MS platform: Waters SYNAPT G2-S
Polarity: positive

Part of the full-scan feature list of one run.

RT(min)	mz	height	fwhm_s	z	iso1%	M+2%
10.70	357.185	3.8e2	16	-	-	-
10.75	401.120	4.3e2	13	-	-	-
10.78	240.268	1.4e3	122	-	-	-
10.80	138.055	4.3e2	19	-	-	-
10.82	686.209	5.6e2	12	-	-	-
10.83	762.216	5.0e2	11	-	-	-
10.83	836.236	4.4e2	16	-	-	-
10.83	275.036	4.0e2	13	-	-	-
10.87	126.055	1.3e3	104	-	-	-
10.89	152.629	5.3e2	4	-	-	-
10.90	128.623	7.6e2	12	-	-	-
10.92	302.243	1.8e3	13	1	21	-
10.94	760.218	1.7e3	98	-	-	-
10.94	515.535	5.4e2	71	-	-	-
10.95	283.127	4.6e2	16	-	-	-
10.95	229.154	3.8e2	19	-	-	-
10.99	605.274	4.7e2	8	2	66	-
10.99	375.221	4.2e2	6	-	-	-
11.07	179.129	7.1e2	13	2	29	-
11.07	256.117	5.0e2	12	-	-	-
11.12	761.217	9.6e2	52	1	25	-
11.12	250.093	4.0e2	19	-	-	-
11.15	242.642	5.0e2	5	-	-	-
11.17	283.130	4.6e2	6	-	-	-
11.26	125.026	4.6e2	10	-	-	-
11.26	761.228	3.9e2	8	-	-	-
11.27	458.470	1.5e3	115	-	-	-
11.27	369.248	1.1e3	16	-	-	-
11.32	253.154	4.8e2	67	-	-	-
11.32	312.983	4.1e2	13	-	-	-
11.34	299.149	1.8e3	104	1	14	-
11.34	471.185	3.7e2	11	-	-	-
11.37	125.025	5.6e2	8	-	-	-
11.39	362.368	9.0e2	72	-	-	-
11.42	306.306	4.1e2	20	-	-	-
11.42	612.178	3.8e2	10	-	-	-
11.46	486.503	7.7e2	6	-	-	-
11.46	156.065	7.2e2	9	-	-	-
11.47	210.112	6.0e2	52	-	-	-
11.49	471.216	1.4e3	17	1	24	-
11.53	227.110	6.9e2	94	-	-	-
11.56	413.210	5.0e2	8	-	-	-
11.59	381.145	4.8e2	20	-	-	-
11.62	317.151	4.0e2	10	-	-	-
11.64	487.156	3.7e2	37	-	-	-
11.66	206.652	5.0e2	18	-	-	-
11.67	124.087	4.2e2	48	-	-	-
11.69	687.192	5.6e2	8	-	-	-
11.69	515.533	4.8e2	9	-	-	-
11.71	834.240	1.1e3	14	1	53	-
11.76	206.151	1.5e3	26	2	23	-
11.76	175.145	4.5e2	11	-	-	-
11.78	846.307	1.9e3	7	1	30	-
11.78	847.307	4.8e2	6	-	-	-
11.79	846.300	1.4e3	7	1	40	-
11.79	325.160	9.3e2	13	-	-	-
11.79	687.197	6.3e2	8	1	41	-
11.81	627.199	1.7e3	10	1	31	-
11.87	760.227	8.5e2	4	-	-	-
11.87	288.227	6.1e2	17	1	30	-
11.87	381.144	4.9e2	6	-	-	-
11.89	515.536	5.2e2	46	-	-	-
11.89	212.237	4.6e2	60	-	-	-
11.89	255.105	4.1e2	25	-	-	-
11.89	487.504	4.1e2	28	-	-	-
11.91	252.110	3.9e2	8	-	-	-
11.94	136.062	6.6e2	27	-	-	-
11.94	833.246	6.4e2	9	-	-	-
11.94	313.137	4.7e2	28	-	-	-
11.94	687.203	4.3e2	6	-	-	-
11.96	334.337	1.3e3	119	-	-	-
11.96	218.930	4.3e2	12	-	-	-
11.99	833.227	5.4e2	7	-	-	-
11.99	381.147	4.7e2	35	-	-	-
12.01	236.148	1.3e3	64	-	-	-
12.01	793.376	4.8e2	4	-	-	-
12.03	208.169	5.1e2	49	-	-	-
12.03	240.231	4.2e2	13	-	-	-
12.05	573.192	3.9e2	18	1	41	-
12.06	313.139	5.2e2	28	1	30	-
12.08	230.247	4.4e2	8	-	-	-
12.10	283.128	7.1e2	23	-	-	-
12.14	832.240	9.7e2	11	-	-	-
12.14	487.157	4.9e2	37	-	-	-
12.16	385.145	5.2e2	34	-	-	-
12.18	834.235	7.2e2	16	-	-	-
12.21	401.119	6.7e2	54	-	-	-
12.21	218.931	5.7e2	19	-	-	-
12.23	315.083	9.1e2	41	-	-	-
12.28	182.167	4.0e2	10	-	-	-
12.31	108.035	5.4e2	8	-	-	-
12.31	115.411	4.9e2	11	-	-	-
12.35	115.460	6.7e2	10	-	-	-
12.35	761.214	5.7e2	13	-	-	-
12.37	182.172	1.0e3	5	-	-	-
12.39	182.152	8.8e2	16	-	-	-
12.39	115.396	8.7e2	17	-	-	-
12.39	182.030	8.1e2	12	-	-	-
12.39	115.337	6.8e2	35	-	-	-
12.39	115.448	5.9e2	7	-	-	-
